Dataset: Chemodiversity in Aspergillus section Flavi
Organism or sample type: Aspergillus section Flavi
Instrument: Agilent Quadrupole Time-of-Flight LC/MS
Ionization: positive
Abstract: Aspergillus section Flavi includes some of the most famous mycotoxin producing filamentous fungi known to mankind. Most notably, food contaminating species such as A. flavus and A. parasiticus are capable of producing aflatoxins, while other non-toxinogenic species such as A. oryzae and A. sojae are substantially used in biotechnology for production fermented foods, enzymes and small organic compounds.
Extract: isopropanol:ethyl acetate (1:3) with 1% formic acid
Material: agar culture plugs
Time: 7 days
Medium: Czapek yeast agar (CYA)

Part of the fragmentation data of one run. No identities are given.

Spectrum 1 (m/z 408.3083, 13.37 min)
strong: 94.026, 81.019, 74.095
weak: 164.105, 150.084, 95.034, 94.047, 67.005, 94.069

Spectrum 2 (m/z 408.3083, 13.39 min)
strong: 221.176, 250.177, 81.018, 266.174
weak: 362.306, 94.027, 136.073, 222.183, 206.155, 164.105, 220.168, 179.129, 248.165, 236.162, 150.085, 294.170, 367.232, 122.056

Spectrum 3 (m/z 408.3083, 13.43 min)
strong: 81.019, 250.177, 164.104, 94.027, 185.886
weak: 151.096, 150.089, 206.150, 221.174, 350.254, 309.169, 178.120, 362.304, 267.060, 253.874, 206.116, 108.050, 81.060

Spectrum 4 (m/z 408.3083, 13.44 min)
strong: 81.018, 94.026, 108.040, 279.980, 344.997
weak: 97.967, 132.071, 256.207, 133.002, 350.671, 40.969, 122.060, 81.066

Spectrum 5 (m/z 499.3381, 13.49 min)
strong: 404.109, 159.664, 345.888
weak: 159.699

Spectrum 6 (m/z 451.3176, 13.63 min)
strong: 451.318
weak: 172.992, 200.862, 59.059, 89.059, 449.739, 448.838, 401.026

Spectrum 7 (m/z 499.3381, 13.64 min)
strong: 499.339
weak: 226.949, 391.811, 227.181, 496.722, 390.431, 297.147, 362.924

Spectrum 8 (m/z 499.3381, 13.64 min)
strong: 499.339
weak: 158.963, 40.960, 467.314, 207.099, 206.131, 393.271, 496.406, 425.261, 185.194

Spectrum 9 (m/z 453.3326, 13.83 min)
strong: 453.334, 435.280, 339.155
weak: 367.138, 199.155, 435.373

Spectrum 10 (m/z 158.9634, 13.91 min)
strong: 90.975
weak: 114.049, 64.977, 158.962

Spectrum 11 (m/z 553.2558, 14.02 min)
strong: 553.255
weak: 419.181, 91.055, 185.095, 285.109, 118.921, 454.912

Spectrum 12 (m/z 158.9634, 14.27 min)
strong: 43.016, 84.043

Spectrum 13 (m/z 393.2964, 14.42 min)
strong: 393.298, 251.184
weak: 376.252, 352.190

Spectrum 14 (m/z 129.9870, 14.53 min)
strong: 85.996, 57.069
weak: 50.013

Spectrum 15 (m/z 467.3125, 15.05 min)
strong: 467.307
weak: 449.302, 69.070, 150.063, 457.555, 421.074, 423.290, 312.238, 166.073, 449.366

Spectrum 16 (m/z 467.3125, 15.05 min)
strong: 467.312, 145.100
weak: 341.245, 317.247, 59.059, 145.163, 145.144

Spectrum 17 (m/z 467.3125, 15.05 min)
strong: 467.312, 68.966
weak: 352.827

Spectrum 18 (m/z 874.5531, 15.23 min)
strong: 874.554
weak: 806.567, 747.488, 296.996, 828.482, 812.914, 834.450, 807.565, 807.778, 802.640

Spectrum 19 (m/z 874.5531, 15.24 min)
strong: 623.500, 806.567, 146.981, 747.492, 86.096, 601.518
weak: 807.564, 125.094, 624.507, 624.098, 107.082, 623.843, 746.909, 149.132, 747.743, 531.516, 465.227, 86.121

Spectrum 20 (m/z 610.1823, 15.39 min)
strong: 355.070, 221.084
weak: 610.181, 281.049, 147.065, 266.997, 73.046, 489.053, 282.049, 488.371, 577.123, 299.291, 309.347, 341.016, 400.983

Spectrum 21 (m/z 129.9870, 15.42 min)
strong: 43.053, 42.034, 59.060

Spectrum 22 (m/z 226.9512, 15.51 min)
strong: 90.976, 169.086
weak: 91.024, 114.089

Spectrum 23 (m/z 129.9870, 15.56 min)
strong: 85.997, 60.044
weak: 74.098, 59.060

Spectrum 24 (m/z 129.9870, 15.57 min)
strong: 41.037, 59.929, 60.427, 43.534
weak: 59.955

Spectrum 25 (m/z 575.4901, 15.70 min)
strong: 196.977, 276.273

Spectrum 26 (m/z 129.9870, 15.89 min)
strong: 59.059
weak: 80.361, 57.074

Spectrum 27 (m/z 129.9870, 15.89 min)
strong: 57.069, 59.930
weak: 57.093, 60.936

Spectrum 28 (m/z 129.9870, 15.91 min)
strong: 59.060, 85.996
weak: 58.065, 59.086

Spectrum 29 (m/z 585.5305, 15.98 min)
strong: 585.535
weak: 541.453, 203.134, 582.121, 213.119, 515.659, 112.056, 236.185, 541.527

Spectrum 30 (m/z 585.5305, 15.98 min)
strong: 585.530
weak: 129.986, 254.192, 254.163, 130.093

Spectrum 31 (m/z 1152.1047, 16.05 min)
strong: 1152.105, 587.546
weak: 588.123, 588.173, 588.543, 1146.205, 921.871, 587.871, 587.636

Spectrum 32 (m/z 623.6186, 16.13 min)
strong: 59.060, 623.621
weak: 605.558, 467.335, 620.742, 448.933, 329.018, 280.934

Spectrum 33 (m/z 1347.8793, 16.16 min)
strong: 1347.887
weak: 685.437, 686.436

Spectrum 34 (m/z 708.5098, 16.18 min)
strong: 46.064, 495.267, 551.330
weak: 607.391, 439.203, 57.069, 383.140, 495.177, 45.043, 439.351, 552.150, 129.984, 496.462, 46.013

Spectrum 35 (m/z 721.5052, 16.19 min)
strong: 721.508, 59.060
weak: 59.100

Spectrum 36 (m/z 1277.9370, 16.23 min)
strong: 1277.940, 615.495, 685.435
weak: 686.431, 1270.188, 616.497, 1274.223, 618.583, 686.088, 1247.255, 611.693

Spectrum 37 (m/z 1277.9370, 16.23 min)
strong: 685.435, 615.496
weak: 1277.940, 686.437, 616.497, 1275.225, 615.586

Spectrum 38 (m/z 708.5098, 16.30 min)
strong: 708.512
weak: 663.451, 46.064, 607.381, 375.796, 704.559, 667.301, 587.464, 703.999, 705.623, 641.500, 389.258, 663.620

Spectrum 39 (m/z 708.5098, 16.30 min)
strong: 708.514, 663.451, 46.064
weak: 607.386, 641.512, 45.043, 664.457, 265.966, 640.940, 304.980, 551.325, 552.451, 608.384, 660.028, 575.015, 667.214, 520.364, 236.983

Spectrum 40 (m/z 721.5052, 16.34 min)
strong: 721.507, 59.060
weak: 688.670, 685.436, 717.466

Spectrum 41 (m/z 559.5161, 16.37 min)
strong: 559.518
weak: 41.996

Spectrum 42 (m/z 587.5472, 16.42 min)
strong: 587.549
weak: 235.035, 118.989

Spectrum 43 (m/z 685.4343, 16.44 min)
strong: 685.439
weak: 617.508, 667.640, 60.044, 282.280, 682.968, 544.062, 294.041, 682.383

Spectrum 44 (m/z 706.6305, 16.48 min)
strong: 706.630
weak: 536.169

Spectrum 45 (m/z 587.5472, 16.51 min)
strong: 587.549
weak: 64.977, 132.059, 569.542

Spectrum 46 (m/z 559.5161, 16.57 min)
strong: 559.515
weak: 348.188, 431.348, 495.178

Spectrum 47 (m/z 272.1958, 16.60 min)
strong: 272.198
weak: 88.076, 67.068

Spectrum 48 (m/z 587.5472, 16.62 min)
strong: 587.547
weak: 584.775, 422.153

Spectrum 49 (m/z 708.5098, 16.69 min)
strong: 46.064, 551.329, 495.268
weak: 439.201, 496.272, 607.386, 653.312, 495.223, 608.800, 495.905, 45.045, 492.458, 551.675, 426.495, 494.013, 608.042, 552.017

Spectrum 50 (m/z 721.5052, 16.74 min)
strong: 721.506, 59.060
weak: 716.909, 465.341

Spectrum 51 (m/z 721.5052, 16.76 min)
strong: 721.505, 59.060
weak: 59.081, 718.136, 717.466

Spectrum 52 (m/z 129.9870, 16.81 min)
strong: 74.096, 43.037, 60.043
weak: 43.062

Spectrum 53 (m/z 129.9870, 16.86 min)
strong: 42.032
weak: 42.061

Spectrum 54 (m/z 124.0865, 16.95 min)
strong: 124.084, 42.033
weak: 83.067, 42.058, 78.989

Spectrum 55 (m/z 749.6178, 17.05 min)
strong: 749.617, 59.060
weak: 582.778, 709.378

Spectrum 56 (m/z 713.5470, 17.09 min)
strong: 433.308
weak: 713.543, 111.092, 173.094, 433.244, 430.737, 434.697, 375.862, 434.272

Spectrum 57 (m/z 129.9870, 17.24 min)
strong: 85.996, 59.060, 57.067
weak: 43.038

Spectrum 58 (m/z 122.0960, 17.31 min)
strong: 122.097
weak: 122.437, 122.157

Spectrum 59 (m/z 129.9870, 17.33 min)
strong: 85.997, 59.059
weak: 86.018, 86.057

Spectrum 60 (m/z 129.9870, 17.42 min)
strong: 42.033
weak: 88.059, 60.049, 42.066

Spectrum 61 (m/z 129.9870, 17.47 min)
strong: 59.059, 57.068
weak: 59.073, 60.044

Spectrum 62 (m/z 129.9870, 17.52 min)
strong: 41.411
weak: 43.036

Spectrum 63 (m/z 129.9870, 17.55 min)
strong: 61.041
weak: 84.062, 60.063, 61.071, 61.079

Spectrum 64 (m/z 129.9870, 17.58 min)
strong: 85.995, 72.080
weak: 60.043

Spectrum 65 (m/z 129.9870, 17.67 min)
strong: 41.037, 84.063, 85.996, 59.058
weak: 102.073, 60.065, 84.112, 84.100, 102.093

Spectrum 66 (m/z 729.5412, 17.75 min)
strong: 729.539, 428.290, 133.060, 449.302, 319.223
weak: 433.308, 356.067, 357.202, 513.357, 450.308, 429.292, 393.315, 175.107, 711.536, 133.082, 427.687, 427.193, 434.878

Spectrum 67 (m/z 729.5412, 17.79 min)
strong: 729.542, 428.289, 433.308, 319.223, 449.302
weak: 427.279, 70.073, 133.062, 320.225, 317.209, 247.129, 412.292, 405.313, 429.303, 449.238, 428.767, 313.217, 167.085

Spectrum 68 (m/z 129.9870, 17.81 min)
strong: 88.111
weak: 85.852, 78.315, 88.130, 65.855

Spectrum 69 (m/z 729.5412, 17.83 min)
strong: 729.544, 428.288, 319.223
weak: 357.205, 449.301, 413.269, 355.261, 276.172, 337.236, 460.310, 697.509, 433.304, 158.071, 274.943, 319.282, 135.002, 428.481

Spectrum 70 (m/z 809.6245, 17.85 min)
strong: 809.625, 235.131
weak: 553.386, 529.384, 531.398, 597.482, 97.062, 195.136, 555.404, 575.500, 95.085, 417.317, 462.901, 537.482, 552.779, 529.429, 135.114, 763.729

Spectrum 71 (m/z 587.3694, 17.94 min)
strong: 129.985, 85.997, 162.027
weak: 587.370, 236.988, 130.026, 130.014

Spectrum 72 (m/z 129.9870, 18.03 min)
strong: 44.046, 85.997, 43.053
weak: 60.045, 86.054, 44.072, 86.024

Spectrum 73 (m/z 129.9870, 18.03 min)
strong: 59.060, 43.017, 112.074, 60.044

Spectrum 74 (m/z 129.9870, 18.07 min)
strong: 60.063, 60.044, 59.058, 61.047
